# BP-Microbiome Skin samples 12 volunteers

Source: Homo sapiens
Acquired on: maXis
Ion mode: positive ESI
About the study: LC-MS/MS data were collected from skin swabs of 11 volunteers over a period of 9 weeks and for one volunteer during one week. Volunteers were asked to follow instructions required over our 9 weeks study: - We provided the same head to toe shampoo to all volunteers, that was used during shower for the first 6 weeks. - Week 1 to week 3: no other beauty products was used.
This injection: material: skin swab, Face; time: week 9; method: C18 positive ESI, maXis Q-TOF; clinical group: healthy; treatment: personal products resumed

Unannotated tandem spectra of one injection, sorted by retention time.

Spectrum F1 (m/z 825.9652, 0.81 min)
      mass     I(rel)
---------------------
   825.961        100
   713.955         18
   693.949         30
   679.369         19
   566.918         16
   545.600         19
   472.979         24
   469.917         16
   429.114         21
   358.880         14
   354.967         19
   339.935         16
   339.894         14
   337.903         16
   319.929         19
   268.911         16
   265.901         16
   264.881         22
   263.899         17
   245.893         17
   233.901         24
   232.917         18

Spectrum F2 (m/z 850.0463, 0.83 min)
      mass     I(rel)
---------------------
   850.036         56
   837.882         21
   809.002         20
   808.142         20
   808.001        100
   760.831         18
   675.990         17
   634.988         19
   566.931         20
   564.974         18
   563.964         20
   561.963         20
   358.946         27
   335.944         23
   299.938         26
   247.945         24
   236.856         22
   232.929         23
   216.030         19
   211.120         19
   203.025         22
   184.971         36

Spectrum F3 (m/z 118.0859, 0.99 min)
      mass     I(rel)
---------------------
   118.087        100
    96.461          4

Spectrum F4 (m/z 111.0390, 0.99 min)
      mass     I(rel)
---------------------
   108.019         49
   100.870         20
   100.035         55
    99.052         15
    99.011        100
    96.048         12
    95.952          9
    87.003         48

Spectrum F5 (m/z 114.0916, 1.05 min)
      mass     I(rel)
---------------------
   114.090        100
    91.288         25

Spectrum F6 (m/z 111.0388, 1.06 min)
      mass     I(rel)
---------------------
   100.063         53
    99.014         57
    97.027         47
    96.007        100
    91.962         53
    88.024         46

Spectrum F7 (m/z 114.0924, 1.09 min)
      mass     I(rel)
---------------------
   114.090        100
    86.005          3

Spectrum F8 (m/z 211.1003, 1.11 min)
      mass     I(rel)
---------------------
   196.131         53
   195.127        100
   195.057         17
   194.941         38
   193.152         28
   192.148         46
   188.926         36
   177.127         36
   153.130         35
   153.088         34
   151.114         31
   149.060         33
    95.084         42

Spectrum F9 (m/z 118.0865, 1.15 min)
      mass     I(rel)
---------------------
   118.085        100
   101.937         11

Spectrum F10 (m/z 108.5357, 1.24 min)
      mass     I(rel)
---------------------
   106.520         55
    98.513        100
    89.963         41

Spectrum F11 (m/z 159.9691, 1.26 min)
      mass     I(rel)
---------------------
   159.971        100
   141.957         24
   124.066         43
   118.949         36
   113.962         20
   113.026         31
   104.901         34
   102.949         24
    97.968         36
    90.975         32

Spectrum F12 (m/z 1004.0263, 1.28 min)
      mass     I(rel)
---------------------
   949.162         36
   945.992         16
   944.970         58
   943.990        100
   941.095         24
   924.780         28
   897.633         22
   879.902         35
   858.446         18
   815.989         19
   785.540         21
   774.884         23
   766.964         19
   724.741         26
   715.087         20
   692.171         32
   622.022         17
   621.898         24
   605.949         25
   480.091         25
   420.033         21
   395.892         23

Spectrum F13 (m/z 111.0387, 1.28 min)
      mass     I(rel)
---------------------
   108.021         68
    99.014        100
    96.009         57
    90.009         72
    88.023         51
    87.000         67

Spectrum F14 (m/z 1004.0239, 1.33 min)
      mass     I(rel)
---------------------
   984.080         43
   950.387         31
   948.917         34
   944.967         44
   944.060         34
   943.994        100
   943.523         32
   934.022         35
   918.087         36
   883.106         53
   879.931         46
   874.914         30
   799.272         33
   779.911         37
   692.934         26
   678.007         42
   649.979         30
   615.070         28
   500.759         29
   227.081         45
   188.080         41
   154.103         38

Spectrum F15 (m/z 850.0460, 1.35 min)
      mass     I(rel)
---------------------
   809.143         34
   808.995         35
   808.108         28
   807.995        100
   788.006         36
   746.935         35
   694.929         28
   656.971         26
   543.953         30
   497.069         28
   451.953         36
   429.942         35
   420.929         31
   411.934         31
   359.934         43
   319.933         31
   283.044         35
   249.067         30
   246.926         27
   205.044         28
   164.053         25
   140.078         30

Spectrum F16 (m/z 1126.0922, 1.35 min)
      mass     I(rel)
---------------------
  1092.936         13
  1010.932         26
   978.444         24
   949.039         19
   944.012         17
   927.381         15
   923.976         14
   923.039         16
   922.242         17
   922.121         14
   922.012         64
   915.433         23
   853.136         16
   679.411         16
   489.057         16
   376.891         30
   249.063         18
   206.108         25
   205.098        100
   188.072         33
   156.852         33
   146.065         23

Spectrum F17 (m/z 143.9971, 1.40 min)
      mass     I(rel)
---------------------
   125.986         31
   125.962         70
   125.097         42
   115.970         51
   106.941         55
    83.019         40
    79.018        100

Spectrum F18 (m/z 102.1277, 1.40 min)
      mass     I(rel)
---------------------
   102.128        100
    88.021         36

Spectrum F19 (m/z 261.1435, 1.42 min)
      mass     I(rel)
---------------------
   257.980         60
   245.105         49
   244.120        100
   203.144         50
   132.099         71
   130.048         93
   127.075         66
   121.059         34

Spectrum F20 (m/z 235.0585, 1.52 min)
      mass     I(rel)
---------------------
   217.115         69
   200.112         55
   199.096         66
   194.941         77
   179.103         75
   161.098         61
   130.053        100
   119.086         62

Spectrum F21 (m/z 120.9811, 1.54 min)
      mass     I(rel)
---------------------
   114.119         39
    97.031        100
    94.983         80
    84.957         69

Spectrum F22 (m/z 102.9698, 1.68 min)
      mass     I(rel)
---------------------
    97.030         90
    88.024        100

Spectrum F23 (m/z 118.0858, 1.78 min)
      mass     I(rel)
---------------------
   118.087        100
    99.040          7

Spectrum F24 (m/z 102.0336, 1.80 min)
      mass     I(rel)
---------------------
   100.032         27
    97.027        100
    88.023         29
    79.036         39

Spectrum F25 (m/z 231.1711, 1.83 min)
      mass     I(rel)
---------------------
   231.170        100
   213.112         11
   195.171         10
   195.144         11
   186.044         11
   185.165          9
   179.119         13
   177.098          9
   172.034         14
   151.107          9
   151.073         12
   150.873         12
   132.105          9
   109.102         12

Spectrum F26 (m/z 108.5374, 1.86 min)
      mass     I(rel)
---------------------
    98.016        100
    96.007         83
    87.002         81
    86.007         75
    84.864          8

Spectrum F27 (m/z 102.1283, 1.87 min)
      mass     I(rel)
---------------------
   102.129        100
    97.028         34
    88.021         71
    79.016         36

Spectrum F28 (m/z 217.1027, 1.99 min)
      mass     I(rel)
---------------------
   217.100        100
   201.081         31
   183.146         17
   183.103         39
   181.123         36
   176.075         27
   163.082         54
   157.084         32
   145.081         39
   144.080         42
   141.091         40
   134.099         53
    90.977         49

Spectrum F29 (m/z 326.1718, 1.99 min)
      mass     I(rel)
---------------------
   326.171        100
   324.155         26
   306.894         35
   293.176         26
   288.279         43
   286.981         28
   266.063         35
   231.134         52
   217.185         10
   205.169         38
   194.983         19
   157.081         26
   113.102          4

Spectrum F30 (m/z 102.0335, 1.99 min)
      mass     I(rel)
---------------------
    99.529         50
    88.826         30
    88.023        100
    79.015         39

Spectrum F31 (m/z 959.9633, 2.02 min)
      mass     I(rel)
---------------------
   959.964         85
   958.056         33
   957.985        100
   866.853         28
   846.136         53
   795.869         39
   782.445         27
   773.326         38
   766.055         25
   746.061         46
   743.050         33
   616.881         28
   589.189         29
   519.952         34
   503.110         29
   484.527         27
   470.125         28
   413.766         24
   345.961         27
   334.994         32
   223.093         37
   181.088         29

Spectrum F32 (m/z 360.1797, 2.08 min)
      mass     I(rel)
---------------------
   351.179         23
   339.187         13
   331.231         15
   314.195         11
   313.202         15
   302.014         15
   272.017         16
   266.147         14
   265.078         22
   263.082         15
   247.148         10
   242.148         20
   200.191         20
   181.056         14
   179.079         19
   177.023         12
   167.066         18
   164.081         20
   163.076        100
   123.045         21
   107.074         17
   105.033         20

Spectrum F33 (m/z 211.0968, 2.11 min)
      mass     I(rel)
---------------------
   195.135         70
   193.119         38
   193.077         48
   193.030         43
   193.006         26
   188.975         49
   188.066         64
   162.099         44
   149.057        100
   120.981          5
   111.079         42
    97.988         35
    97.101         49

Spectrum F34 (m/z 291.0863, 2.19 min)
      mass     I(rel)
---------------------
   262.850         34
   257.144         22
   250.950         25
   232.123         40
   231.137         22
   183.084         27
   176.057         24
   174.108         37
   167.087         37
   162.073         34
   161.060         37
   160.063         32
   151.044         33
   149.032         25
   140.045         32
   139.039        100
   137.061         37
   132.101         35
   132.062         25
   129.107         39
   123.044         41
    87.042         28

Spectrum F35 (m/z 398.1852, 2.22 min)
      mass     I(rel)
---------------------
   398.185        100
   396.173         39
   363.161         41
   353.167         40
   342.030         44
   340.228         55
   333.141         36
   314.114         55
   312.123         30
   311.147         36
   306.143         32
   297.139         41
   286.150         34
   270.128         32
   265.305         41
   227.108         53
   217.042         34
   215.067         36
   193.055         50
   191.072         50
   167.070         72
    90.975         35

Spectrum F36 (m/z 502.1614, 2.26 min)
      mass     I(rel)
---------------------
   502.167        100
   498.031         23
   471.134         23
   471.100         25
   447.735         22
   414.061         24
   401.943         19
   344.181         23
   342.071         36
   316.122         22
   247.188         26
   230.149         19
   230.116         23
   223.075         26
   215.049         19
   207.073         20
   203.050         21
   185.096         25
   169.051         26
   137.059         37
   133.069         26
   102.138         23

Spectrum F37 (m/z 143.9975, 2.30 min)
      mass     I(rel)
---------------------
   143.999        100
   126.999         54
   111.037         85
    99.002         66
    98.957         80
    84.959         81

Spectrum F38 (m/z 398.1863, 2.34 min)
      mass     I(rel)
---------------------
   396.323         70
   386.843        100
   382.122         67
   380.694         61
   372.249         58
   363.139         59
   352.185         69
   345.131         63
   340.132         53
   337.185         68
   334.164         84
   318.189         81
   307.173         61
   273.116         58
   235.936         77
   235.024         82
   231.984         57
   168.070         52
   167.071         99
   165.058         60
   161.042         52
   110.069         75

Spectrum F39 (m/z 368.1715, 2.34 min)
      mass     I(rel)
---------------------
   366.132         23
   352.958         29
   348.168         28
   341.259         22
   339.216         25
   336.337         33
   322.991         25
   302.131         34
   283.099         30
   239.061         22
   228.073         27
   210.110         28
   187.108         28
   168.072         25
   167.071        100
   163.092         46
   158.097         29
   151.071         25
   138.066         31
   137.182         22
   137.059         58
   133.088         38

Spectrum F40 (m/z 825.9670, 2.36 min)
      mass     I(rel)
---------------------
   825.968        100
   783.946         20
   765.356         23
   695.007         24
   634.107         22
   617.019         19
   598.567         20
   584.215         29
   581.932         22
   535.124         22
   487.924         26
   382.258         20
   367.125         26
   337.892         20
   325.048         21
   317.048         26
   277.901         22
   268.882         27
   266.890         21
   245.891         23
   229.923         29
   185.082         21

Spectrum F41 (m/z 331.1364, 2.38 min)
      mass     I(rel)
---------------------
   331.137        100
   329.208         16
   329.118         23
   327.224         17
   317.130         22
   313.203         20
   312.938         25
   295.188         17
   281.171         20
   272.105         22
   245.120         31
   215.134         17
   201.174         36
   178.882         21
   167.070         29
   150.075         25
   149.074         29
   149.057         86
   140.064         31
   137.061         25
   105.035         25
   101.923         20

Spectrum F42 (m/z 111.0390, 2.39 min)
      mass     I(rel)
---------------------
    99.014         65
    96.005         79
    88.021        100

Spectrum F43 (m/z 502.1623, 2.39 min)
      mass     I(rel)
---------------------
   502.158        100
   499.274         17
   461.762         16
   424.227         15
   403.135         17
   398.130         18
   397.483         16
   382.737         18
   345.151         16
   331.227         16
   317.091         22
   304.087         19
   303.089         17
   299.157         16
   297.132         16
   296.173         18
   287.068         22
   261.935         20
   251.126         20
   238.125         16
   215.137         18
   193.091         19

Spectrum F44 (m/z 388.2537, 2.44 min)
      mass     I(rel)
---------------------
   373.176         67
   372.224         70
   371.224        100
   370.932         41
   354.008         33
   331.676         35
   327.197         44
   313.948         37
   303.093         51
   290.345         41
   285.175         37
   269.172         37
   263.075         33
   245.089         37
   238.057         42
   229.041         33
   221.146         37
   188.099         32
   177.109         33
   149.030         59
   133.081         50
    89.058         46

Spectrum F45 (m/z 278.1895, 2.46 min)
      mass     I(rel)
---------------------
   278.186         52
   262.177         27
   261.173         43
   244.032         48
   233.132         35
   221.108         37
   218.103         24
   205.106         39
   204.043         35
   203.090         27
   199.118         45
   197.076         54
   191.982         58
   189.093         32
   185.044         43
   171.089         43
   157.046         42
   149.024        100
   125.129         33
   125.060         38
   123.081         58
    95.090         70

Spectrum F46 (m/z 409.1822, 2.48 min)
      mass     I(rel)
---------------------
   409.185        100
   403.239         30
   394.272         38
   393.101         30
   389.036         31
   375.237         29
   365.201         28
   354.218         30
   339.044         37
   335.110         27
   333.133         28
   313.188         29
   270.119         33
   251.161         30
   246.139         27
   226.063         27
   203.051         25
   189.115         28
   159.083         44
   156.904         43
   139.052         26
   109.100         25

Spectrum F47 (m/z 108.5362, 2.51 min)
      mass     I(rel)
---------------------
    98.512        100
    90.947         28

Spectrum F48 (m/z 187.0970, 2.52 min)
      mass     I(rel)
---------------------
   183.057         29
   181.125         36
   169.082         58
   152.081         41
   151.080         25
   141.092         42
   123.079        100
   115.059         41
   111.088         32
   107.050         38
    99.924         21
    95.092         47
    81.069         33

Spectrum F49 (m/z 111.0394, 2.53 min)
      mass     I(rel)
---------------------
    99.013         91
    87.004         87
    79.020        100
    78.999         97
    74.977        100

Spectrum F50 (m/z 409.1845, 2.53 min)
      mass     I(rel)
---------------------
   409.179        100
   407.189         29
   388.220         21
   371.059         23
   364.156         26
   360.954         11
   354.158         14
   339.216         31
   311.137         42
   297.087         38
   293.024         23
   278.179         24
   268.087         40
   252.912         34
   248.136         22
   247.120         32
   237.031         29
   235.137         30
   207.110         28
   162.940         33
   137.059         26
   102.050         28

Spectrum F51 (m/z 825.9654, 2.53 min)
      mass     I(rel)
---------------------
   825.965        100
   677.752         16
   655.052         16
   648.439         21
   601.943         18
   581.937         16
   551.093         17
   471.916         16
   431.113         18
   419.678         20
   409.197         18
   381.152         18
   358.903         15
   331.155         20
   320.915         21
   301.924         18
   295.930         16
   268.045         18
   254.927         18
   241.941         20
   236.957         22
   147.112         20

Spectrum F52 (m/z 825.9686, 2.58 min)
      mass     I(rel)
---------------------
   825.971        100
   773.103         25
   738.662         19
   693.918         28
   626.804         21
   579.214         23
   572.973         18
   568.153         19
   561.920         18
   541.114         20
   496.214         21
   491.165         21
   479.007         23
   471.984         28
   469.922         18
   419.926         25
   355.915         18
   301.103         20
   287.126         22
   263.901         19
   246.202         19
   229.917         24

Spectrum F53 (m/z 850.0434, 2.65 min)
      mass     I(rel)
---------------------
   850.043         43
   808.994         44
   808.006        100
   794.602         36
   700.137         50
   675.194         40
   615.797         38
   563.996         45
   525.201         31
   521.163         35
   519.163         31
   502.112         31
   490.152         31
   451.943         36
   390.177         34
   345.203         45
   345.081         36
   332.035         32
   319.940         31
   317.959         40
   303.100         31
   271.932         38

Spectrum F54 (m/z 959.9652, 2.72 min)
      mass     I(rel)
---------------------
   958.012         41
   957.958        100
   909.266         36
   878.993         36
   811.689         50
   789.215         36
   714.969         36
   614.961         37
   593.176         42
   569.196         47
   563.991         35
   562.142         41
   534.172         37
   469.087         35
   447.979         44
   439.157         36
   341.137         48
   336.162         45
   302.989         34
   291.087         39
   279.058         42
   248.089         33

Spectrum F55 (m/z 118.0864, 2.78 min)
      mass     I(rel)
---------------------
   118.086        100
   101.060         16

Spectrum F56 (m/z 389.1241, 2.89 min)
      mass     I(rel)
---------------------
   389.120        100
   387.228         38
   371.135         21
   369.127         23
   330.988         22
   329.190         21
   319.190         20
   292.170         22
   284.715         14
   280.105         16
   279.165         26
   275.124         20
   247.026         24
   209.152         24
   207.135         19
   193.044         29
   192.040         28
   183.062         19
   181.106         26
   149.027         20
   130.087         27
   129.050         44

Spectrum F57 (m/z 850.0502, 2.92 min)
      mass     I(rel)
---------------------
   850.054         25
   847.454         18
   809.030         19
   808.003        100
   676.982         16
   653.485         16
   649.152         16
   563.948         18
   467.258         19
   459.117         18
   433.936         23
   431.951         19
   421.990         18
   374.159         20
   369.227         23
   319.946         17
   301.092         18
   234.083         16
   221.084         21
   181.042         22
   165.938         16
   110.072         24

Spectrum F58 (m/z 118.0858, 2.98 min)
      mass     I(rel)
---------------------
   118.087        100
    99.042          2

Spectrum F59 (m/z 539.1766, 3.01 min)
      mass     I(rel)
---------------------
   537.177         48
   521.235         52
   507.507         54
   503.199         48
   462.685         81
   438.150         43
   375.143         50
   365.071         45
   338.090         55
   331.162         43
   318.185         44
   283.884         45
   280.998         63
   264.975         50
   237.092         44
   191.105         48
   185.112         44
   182.060        100
   181.052         65
   179.076         62
   159.869         48
   137.061         47

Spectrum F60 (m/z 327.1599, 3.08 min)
      mass     I(rel)
---------------------
   327.163        100
   325.157         53
   291.094         41
   267.274         33
   247.088         36
   235.149         58
   227.071         41
   189.112         50
   184.067         33
   183.105         34
   182.050         39
   179.178         37
   175.082         37
   151.075         34
   137.058         67
   135.012         44
   133.062         64
   131.050         74
   125.097         37
   122.039         37
    97.061         37
    93.071         38

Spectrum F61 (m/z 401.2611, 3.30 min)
      mass     I(rel)
---------------------
   399.296         46
   395.223         58
   393.236         50
   385.214         44
   384.740         87
   384.233        100
   384.161         44
   383.151         44
   361.056         46
   357.056         50
   327.213         52
   297.077         50
   278.090         53
   265.140         49
   263.172         51
   251.091         47
   211.088         44
   209.080         48
   176.888         47
   136.081         42
   133.087         47
   107.050         50

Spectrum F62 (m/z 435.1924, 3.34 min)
      mass     I(rel)
---------------------
   435.188        100
   417.145         30
   416.147         30
   393.108         29
   381.132         34
   379.210         38
   363.262         35
   299.090         42
   247.098         28
   239.163         30
   207.081         31
   190.065         27
   187.078         30
   182.088         34
   175.103         31
   168.089         38
   163.077         33
   140.071         33
   139.049         54
   118.071         36
   115.111         33
   107.049         50

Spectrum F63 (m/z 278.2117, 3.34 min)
      mass     I(rel)
---------------------
   278.208        100
   276.170         39
   267.085         36
   262.051         32
   259.025         37
   257.077         38
   254.968         32
   233.128         36
   233.069         46
   221.117         34
   218.048         39
   167.033         41
   162.099         40
   151.134         46
   150.017         37
   149.022         90
   147.119         33
   135.111         39
   123.045         48
   109.064         49
   107.048         57
    95.088         31
